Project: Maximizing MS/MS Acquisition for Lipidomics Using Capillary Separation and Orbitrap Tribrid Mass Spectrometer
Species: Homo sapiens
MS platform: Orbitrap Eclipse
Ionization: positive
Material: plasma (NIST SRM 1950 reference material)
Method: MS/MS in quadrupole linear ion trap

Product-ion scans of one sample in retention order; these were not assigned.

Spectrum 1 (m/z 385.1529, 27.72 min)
73.081:22.2|90.978:37.1|149.046:24.8|167.054:27.2|220.944:15.1|222.979:34.0|225.036:60.1|226.004:29.8|227.054:100.0|228.926:20.9|240.876:23.4|283.012:16.0|298.169:17.7|299.025:31.1|300.987:21.9|331.182:41.2|358.738:30.8|369.165:19.0

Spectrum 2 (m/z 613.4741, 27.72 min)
71.076:38.6|80.973:4.0|445.277:13.2|501.389:100.0|557.427:53.9

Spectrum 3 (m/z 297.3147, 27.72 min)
54.941:52.1|57.051:65.1|68.977:38.7|70.963:23.9|72.986:30.2|81.020:32.6|83.017:34.2|91.093:29.4|95.082:26.8|97.072:38.9|111.093:19.4|121.107:22.4|133.106:23.5|224.997:48.0|227.068:100.0|229.098:20.1|279.135:27.9|280.965:22.2

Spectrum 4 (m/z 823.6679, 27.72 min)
183.982:100.0|185.081:30.2|186.045:16.1

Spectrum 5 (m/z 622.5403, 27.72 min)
66.967:4.6|73.056:10.5|91.029:7.4|95.048:4.6|149.066:27.6|167.039:21.9|221.121:86.6|225.032:92.4|227.003:12.6|239.046:100.0|294.881:9.0|295.187:62.9|295.708:4.3|299.012:48.8|313.137:15.5|354.968:5.5|369.140:41.9|568.296:7.5

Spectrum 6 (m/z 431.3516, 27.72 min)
56.940:13.1|72.948:18.1|83.057:14.6|91.077:16.1|151.070:19.1|164.026:14.9|165.112:52.2|166.059:24.1|166.958:100.0|177.057:17.3|193.061:19.8|205.123:12.0|207.058:22.8|221.028:17.1|333.190:13.5|360.925:50.9|361.335:18.0|413.282:31.2

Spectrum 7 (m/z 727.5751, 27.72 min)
67.018:9.2|71.007:5.3|86.055:5.6|109.106:8.2|146.938:7.5|184.090:100.0|337.274:34.3|338.242:32.4|363.349:9.9|364.183:18.3|365.309:7.1|390.272:7.7|391.341:8.4|544.100:7.2|544.446:23.3|586.505:10.8|668.466:21.0|709.497:5.8

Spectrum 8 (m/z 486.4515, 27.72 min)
59.997:100.0|88.062:12.0|155.082:8.1|181.861:6.9|184.104:13.0|229.109:5.4|234.170:8.8|268.252:5.3|284.292:13.9|285.266:6.6|340.192:10.6|344.362:5.2|358.997:6.8|415.306:8.7|423.006:7.0|430.032:15.9|430.451:9.3|469.379:6.5

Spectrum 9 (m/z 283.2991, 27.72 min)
54.920:10.1|88.033:34.8|142.106:100.0

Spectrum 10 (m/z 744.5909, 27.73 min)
184.060:100.0|185.022:11.7|604.614:17.4

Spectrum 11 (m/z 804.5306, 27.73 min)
146.943:20.2|184.038:60.8|185.074:7.7|313.283:6.2|495.332:20.3|551.349:18.8|599.592:11.3|607.500:23.6|621.580:100.0|663.571:16.0|745.584:37.7

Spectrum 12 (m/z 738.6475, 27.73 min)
86.074:4.7|184.033:100.0|185.101:20.6|186.058:9.1|313.255:8.7|599.505:18.6|681.477:4.6

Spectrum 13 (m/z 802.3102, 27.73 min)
71.052:4.7|184.008:100.0|185.012:20.8|186.071:8.0|385.266:10.9

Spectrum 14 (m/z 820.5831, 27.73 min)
146.948:4.1|184.083:100.0|637.589:12.0|761.592:23.2

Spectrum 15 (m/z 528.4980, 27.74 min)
85.119:4.9|86.111:7.5|102.098:100.0|104.034:20.3|184.054:25.4|469.198:4.6

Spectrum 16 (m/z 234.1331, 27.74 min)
42.920:8.2|54.950:13.9|57.006:12.2|70.964:7.2|83.025:13.2|85.069:5.2|89.063:14.9|98.976:8.8|100.895:9.0|108.951:4.4|111.122:45.6|129.053:18.4|146.883:5.0|155.073:68.2|172.974:91.7|199.106:15.1|206.111:8.2|217.060:100.0

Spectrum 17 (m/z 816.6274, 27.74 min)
86.061:15.7|146.875:10.1|184.099:100.0|185.090:34.4|186.139:21.1|187.009:4.1|307.232:4.0|611.601:4.0|633.556:20.7|634.045:5.2|757.578:49.2

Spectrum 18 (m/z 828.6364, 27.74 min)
86.052:6.2|184.052:100.0|184.998:11.6|645.567:18.1|769.561:6.5|828.624:5.0

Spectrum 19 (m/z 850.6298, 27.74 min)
86.060:9.2|184.175:100.0|185.087:26.5|186.067:5.7|668.629:20.8|792.584:6.7

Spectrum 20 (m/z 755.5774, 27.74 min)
184.066:100.0|185.013:29.3|186.042:12.1|570.594:10.2

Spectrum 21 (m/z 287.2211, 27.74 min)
54.973:21.3|56.983:42.7|62.895:24.7|69.057:74.6|80.951:29.3|85.020:21.9|97.106:18.1|98.982:100.0|111.063:73.2|123.154:22.0|124.923:29.8|147.071:31.9|163.041:18.3|175.160:27.2|199.209:17.4|213.182:17.4|227.045:19.9|269.136:40.6

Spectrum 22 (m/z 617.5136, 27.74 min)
81.033:50.5|95.085:64.0|97.011:69.9|123.125:45.4|261.245:47.5|262.168:65.8|275.245:64.0|283.192:100.0|366.428:49.7|401.732:60.0|410.980:54.5|425.801:59.0|452.853:60.7|470.886:69.9|509.845:45.6|526.426:91.0|536.846:72.3|600.568:80.3

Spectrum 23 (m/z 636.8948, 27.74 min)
66.960:4.0|69.044:7.1|71.054:100.0|78.985:5.2|81.065:6.0|83.080:5.1|99.057:4.9|131.112:4.6|429.690:4.4

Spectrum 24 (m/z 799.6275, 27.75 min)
86.084:5.5|184.105:100.0|185.054:37.5|186.042:26.3

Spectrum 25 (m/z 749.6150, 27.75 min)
184.053:100.0|185.029:36.3|186.040:23.3|625.579:5.6

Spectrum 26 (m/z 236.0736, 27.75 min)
56.032:10.1|57.024:35.9|57.971:16.9|77.045:10.2|95.034:40.8|102.079:8.9|104.016:10.2|105.020:8.1|122.930:4.5|135.047:5.3|141.048:53.8|179.096:15.6|180.134:40.7|219.014:100.0

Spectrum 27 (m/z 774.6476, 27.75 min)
184.088:100.0|185.041:13.4|186.087:5.0|314.356:63.4

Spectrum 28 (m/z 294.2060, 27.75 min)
56.989:25.8|58.932:4.4|71.090:4.9|101.027:14.1|122.970:14.8|124.121:5.4|148.904:5.2|156.976:7.6|161.031:41.9|165.095:19.9|171.192:5.8|175.077:15.1|179.122:7.1|193.167:4.6|203.076:30.8|221.071:100.0|238.052:8.3|252.043:8.1

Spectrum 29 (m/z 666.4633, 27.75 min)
440.196:5.9|441.096:8.0|442.239:8.8|496.284:26.2|497.296:79.2|498.257:78.7|536.311:5.8|542.543:18.3|552.283:6.7|553.250:32.9|553.557:22.0|554.367:100.0|609.624:16.1|610.486:81.9

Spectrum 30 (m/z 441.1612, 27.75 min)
56.981:12.2|81.088:12.6|83.075:7.3|94.981:9.3|99.010:100.0|121.035:5.8|123.153:8.9|153.035:12.6|159.016:17.3|181.170:15.0|284.249:6.3|327.955:15.8|329.018:26.2|352.080:32.3|370.716:6.2|381.307:24.6|384.153:18.1|385.217:69.2

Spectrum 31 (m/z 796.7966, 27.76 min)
94.984:8.5|98.867:15.2|100.091:23.6|118.883:4.2|119.899:5.8|185.944:6.8|492.449:10.4|510.489:100.0|526.382:10.4|613.637:20.4

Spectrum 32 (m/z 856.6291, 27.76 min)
86.031:13.0|95.097:6.9|99.016:4.2|123.079:4.0|131.134:5.3|146.994:19.6|184.061:100.0|464.195:4.4|511.330:6.5|513.165:6.9|651.605:6.4|673.551:82.7|673.955:8.4|674.315:4.3|797.515:26.0

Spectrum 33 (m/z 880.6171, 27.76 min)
85.085:14.2|86.088:27.7|104.140:36.1|184.113:60.8|247.053:12.8|264.289:100.0|267.946:38.6|282.252:13.3|305.981:20.9|492.386:13.0|503.141:14.1|576.251:35.5|602.699:56.3|603.547:25.7|604.474:18.7|613.466:22.3|620.704:22.0|697.635:14.2

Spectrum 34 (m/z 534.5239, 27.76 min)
221.031:5.0|224.987:4.3|236.251:9.5|238.255:17.0|239.128:5.8|250.297:91.0|264.207:100.0|268.302:17.7|282.239:14.0|504.494:5.1|516.541:7.2

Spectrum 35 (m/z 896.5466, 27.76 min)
85.115:20.8|86.078:75.5|95.033:18.7|104.057:32.6|184.044:81.8|268.107:54.5|283.961:64.0|305.891:35.9|308.045:17.2|387.153:29.8|463.243:22.8|489.547:18.1|501.235:39.1|517.338:32.2|560.400:22.0|576.238:100.0|613.559:20.0|837.721:25.4

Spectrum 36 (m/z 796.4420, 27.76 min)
126.082:15.0|183.229:18.9|183.827:100.0|510.462:13.6

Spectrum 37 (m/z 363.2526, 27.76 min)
56.914:53.2|82.977:5.5|85.054:9.1|88.972:4.4|95.046:8.5|123.143:10.7|143.160:6.6|148.960:100.0|195.146:4.8|202.197:4.9|216.016:5.4|250.045:4.1|251.050:48.6|271.140:5.3|307.087:12.5|344.993:5.4

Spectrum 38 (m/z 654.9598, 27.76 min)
386.753:12.0|402.432:9.0|426.725:8.6|428.858:23.0|443.784:10.0|444.224:9.8|470.822:49.9|485.145:15.1|485.807:26.6|512.919:28.6|513.247:9.0|516.792:13.1|527.765:24.4|528.277:11.6|530.778:11.1|554.991:100.0|586.978:14.7|638.328:12.0

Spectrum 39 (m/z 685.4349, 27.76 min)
73.033:23.8|91.067:25.0|166.908:17.4|225.050:20.9|239.029:14.9|299.110:21.3|340.847:13.9|343.008:17.4|355.086:38.4|356.133:21.5|357.032:51.5|358.968:66.3|360.017:42.4|360.981:100.0|429.197:31.7|430.076:29.6|431.050:71.9|571.548:62.5

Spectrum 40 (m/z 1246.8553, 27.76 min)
252.186:14.4|253.177:5.0|264.295:100.0|264.760:8.9|265.238:50.1|274.061:7.8|282.294:23.4|283.308:4.1|614.616:5.7|615.641:14.9|631.661:10.3|635.716:4.7|793.538:5.2|955.812:4.2

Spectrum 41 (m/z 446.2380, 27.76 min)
73.082:28.0|91.066:24.3|92.118:6.6|99.029:96.2|119.070:8.3|149.142:23.2|150.026:12.7|167.011:17.2|167.967:7.4|203.099:34.1|204.009:31.5|204.961:16.2|225.093:10.0|340.996:8.2|341.985:11.5|359.107:36.4|359.989:100.0|390.273:6.9

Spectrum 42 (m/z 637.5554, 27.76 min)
68.960:4.8|71.083:100.0|81.015:5.4|85.112:81.7|91.039:4.9|93.095:4.9|95.097:4.9|525.334:6.3|581.334:13.5

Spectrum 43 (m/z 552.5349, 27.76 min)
221.059:5.7|225.054:4.2|239.116:5.9|241.088:5.7|250.287:8.7|264.322:9.5|371.166:4.1|383.202:7.7|384.184:16.3|439.300:17.3|440.232:49.3|495.295:12.2|496.282:100.0

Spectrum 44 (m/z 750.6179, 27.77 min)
88.059:26.6|95.114:10.2|105.055:8.2|109.146:8.4|146.965:21.9|184.123:100.0|185.044:50.0|186.065:41.7|187.081:8.8|292.345:8.4|359.280:8.9|361.249:38.0|387.359:28.5|390.327:22.5|392.328:7.6|604.622:11.0|609.576:10.5|626.592:27.4

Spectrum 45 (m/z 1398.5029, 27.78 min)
462.876:61.8|518.576:34.1|524.108:42.2|547.855:35.1|588.783:94.2|589.808:36.7|590.878:30.8|597.560:27.4|602.900:33.2|604.112:27.6|616.652:90.4|616.971:100.0|645.035:30.0|648.106:27.2|675.974:89.3|692.318:45.5|699.029:38.8|758.633:25.9

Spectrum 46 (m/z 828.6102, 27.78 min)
86.054:6.7|184.094:100.0|185.037:13.1|645.517:12.1|769.495:4.5

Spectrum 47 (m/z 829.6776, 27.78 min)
86.051:10.8|146.969:8.3|184.046:100.0|185.088:26.0|186.045:6.3|626.565:4.1|647.621:5.0|648.587:60.5|772.571:21.2

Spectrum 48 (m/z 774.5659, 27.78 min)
184.137:61.8|185.079:6.6|314.329:100.0

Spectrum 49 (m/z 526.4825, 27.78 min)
70.959:22.3|86.020:100.0|89.079:22.0|100.082:99.4|102.114:17.0|104.115:43.7|123.136:13.4|125.064:25.4|133.060:29.9|177.080:15.7|181.001:43.3|184.143:92.0|185.078:25.2|186.138:17.7|327.190:25.3|385.254:12.5|454.331:19.8|467.092:17.4

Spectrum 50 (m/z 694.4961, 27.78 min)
184.027:37.3|280.349:7.4|362.012:8.5|399.665:8.7|437.119:7.6|439.249:17.8|468.887:9.4|495.227:56.9|511.028:16.1|523.512:6.9|550.975:26.0|551.335:100.0|570.565:31.9|575.415:8.8|607.373:97.4|621.543:20.2|658.480:11.4|663.427:56.4

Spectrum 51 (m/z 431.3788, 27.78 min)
56.897:16.7|69.086:11.7|71.090:25.7|91.024:11.4|149.046:15.0|151.037:19.6|164.010:22.2|165.002:90.3|166.014:71.4|167.005:100.0|191.151:13.6|203.225:13.4|207.114:12.9|220.964:15.5|360.819:13.0|361.135:20.4|403.391:16.4|413.492:13.7

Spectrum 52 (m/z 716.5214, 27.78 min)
70.930:5.4|81.101:5.1|95.103:7.3|97.037:4.1|146.944:18.0|184.030:92.1|471.262:4.9|570.530:8.8|575.619:100.0|592.510:23.0

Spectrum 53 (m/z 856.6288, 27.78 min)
86.068:16.4|146.917:14.6|184.109:47.0|284.037:4.1|653.515:10.6|675.597:100.0|799.621:19.7

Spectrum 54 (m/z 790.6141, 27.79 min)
86.052:6.2|184.042:100.0|185.055:25.9|186.081:26.1|187.103:5.9|731.557:8.2

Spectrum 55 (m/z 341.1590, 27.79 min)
54.958:15.4|57.054:13.0|71.056:7.8|72.980:75.4|75.040:4.7|81.034:9.3|91.073:72.5|99.071:100.0|323.188:5.3|324.927:18.8

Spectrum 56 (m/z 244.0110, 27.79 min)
54.980:100.0|69.001:6.1|72.909:32.6|81.089:4.5|84.906:4.6|94.951:5.4|97.111:5.0|111.967:6.2|113.010:4.4|121.084:5.0|141.088:6.0|141.923:4.6|159.955:24.0|180.132:7.4|188.081:11.6|215.999:18.1|226.074:10.3|227.021:4.4

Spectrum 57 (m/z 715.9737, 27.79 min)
356.737:24.3|384.704:63.6|399.780:32.2|426.687:69.9|427.136:24.4|441.707:37.5|467.826:15.8|468.727:42.6|469.138:30.3|483.816:27.5|510.915:100.0|514.812:38.2|542.903:55.4|563.925:27.2|564.926:21.2|579.003:67.7|591.896:23.5|606.017:55.5

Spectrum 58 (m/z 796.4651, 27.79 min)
126.121:14.7|183.820:100.0|510.436:10.7

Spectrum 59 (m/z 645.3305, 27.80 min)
73.096:7.2|80.968:10.9|91.031:14.3|93.012:9.8|159.100:32.8|322.963:5.7|336.961:14.8|339.111:9.2|341.186:7.0|405.164:18.5|407.180:27.5|421.207:7.8|423.144:6.2|463.045:8.1|545.308:100.0|561.215:14.6|627.048:10.9|627.377:65.6

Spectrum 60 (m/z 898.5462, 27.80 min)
86.010:20.4|104.114:13.2|125.050:8.1|147.044:8.2|184.100:100.0|184.990:5.7|241.939:9.1|242.902:10.7|285.712:5.2|286.989:18.4|322.008:6.0|452.207:5.1|464.065:5.8|492.468:50.7|493.439:21.6|672.367:5.1|685.276:8.2|716.585:6.1

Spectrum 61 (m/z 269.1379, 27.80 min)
54.972:34.4|56.982:70.1|69.034:20.2|71.064:41.5|83.040:12.1|88.001:6.9|96.889:7.6|99.093:100.0|100.059:74.7|125.938:7.4|132.869:6.9|154.119:8.2|158.140:41.0|160.965:7.0|196.060:8.4|228.251:16.2|241.999:9.6|252.192:11.8

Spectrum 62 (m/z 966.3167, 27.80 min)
90.975:6.2|167.035:12.6|184.059:6.5|222.964:15.4|238.910:5.9|281.157:5.7|284.979:44.1|297.023:5.9|299.104:48.5|314.160:6.9|343.070:7.5|355.039:100.0|355.705:6.9|358.972:60.1|359.305:6.9|371.163:9.8|429.031:26.7|713.196:6.1

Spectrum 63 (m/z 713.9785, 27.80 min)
354.705:31.2|382.711:63.2|383.039:18.2|397.745:32.2|424.733:76.8|425.169:26.8|439.973:20.0|465.861:17.4|466.680:95.8|467.001:28.4|482.058:43.6|508.441:35.9|508.960:89.8|512.771:67.5|540.993:65.1|562.804:19.5|576.907:88.4|604.102:100.0

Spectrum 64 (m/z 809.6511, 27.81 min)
86.072:6.6|146.940:5.9|184.104:100.0|185.022:11.0|604.575:4.5|626.606:13.0|750.573:6.8

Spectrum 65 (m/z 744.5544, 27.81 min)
183.998:100.0|184.999:11.6|604.620:17.0

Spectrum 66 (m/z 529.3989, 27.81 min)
86.096:5.8|102.116:5.8|104.112:71.3|184.101:100.0|511.506:16.9|529.401:62.8

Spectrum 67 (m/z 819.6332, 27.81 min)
71.081:4.5|85.064:4.6|86.020:12.5|146.914:15.0|184.033:16.1|614.622:12.7|635.608:6.4|636.621:64.6|759.568:6.8|760.617:100.0

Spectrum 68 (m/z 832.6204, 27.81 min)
86.074:14.3|147.025:17.1|184.135:88.5|341.274:5.9|627.605:10.2|649.585:100.0|773.659:33.0

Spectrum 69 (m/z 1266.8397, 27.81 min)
167.076:8.1|184.148:20.1|252.730:18.5|263.959:9.8|264.316:100.0|265.271:82.4|266.192:23.5|303.153:8.1|557.985:7.6|606.284:6.7|614.841:8.3|631.662:40.3|632.582:41.2|633.567:25.5|689.265:7.0|723.973:7.1|795.469:8.5|934.386:8.7

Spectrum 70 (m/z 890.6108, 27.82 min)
80.984:6.4|86.010:13.7|97.066:8.8|109.014:4.1|121.071:5.0|135.064:5.0|136.991:4.5|184.066:100.0|185.027:4.7|187.987:4.8|220.122:6.3|287.922:6.0|307.194:14.3|337.197:13.6|506.436:5.0|538.385:5.0|587.593:15.8|822.593:4.6

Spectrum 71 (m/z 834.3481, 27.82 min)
86.043:6.8|147.005:5.1|184.024:100.0|185.070:13.5|652.620:15.2|776.583:8.1

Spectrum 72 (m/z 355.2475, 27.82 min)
57.038:19.0|71.073:7.1|73.042:62.3|85.061:6.6|91.070:59.9|95.079:4.7|109.115:5.9|111.041:4.7|122.973:5.0|151.113:5.2|165.158:5.0|221.147:8.3|231.236:5.5|249.162:19.0|267.141:11.4|269.006:14.4|277.216:7.2|285.000:100.0

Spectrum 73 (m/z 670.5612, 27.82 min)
66.966:17.5|81.059:4.7|84.963:5.6|95.073:10.7|113.137:8.7|119.036:8.7|239.162:5.3|285.066:8.8|313.230:8.3|355.143:7.5|397.171:26.5|411.487:10.9|424.992:4.6|425.400:37.4|425.870:4.6|456.797:5.3|523.514:100.0|573.031:5.4

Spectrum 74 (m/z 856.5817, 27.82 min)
86.072:12.4|104.067:7.4|146.883:13.0|184.007:100.0|185.097:4.4|314.292:99.0|651.437:7.5|673.622:66.3|797.560:17.9|856.584:12.5
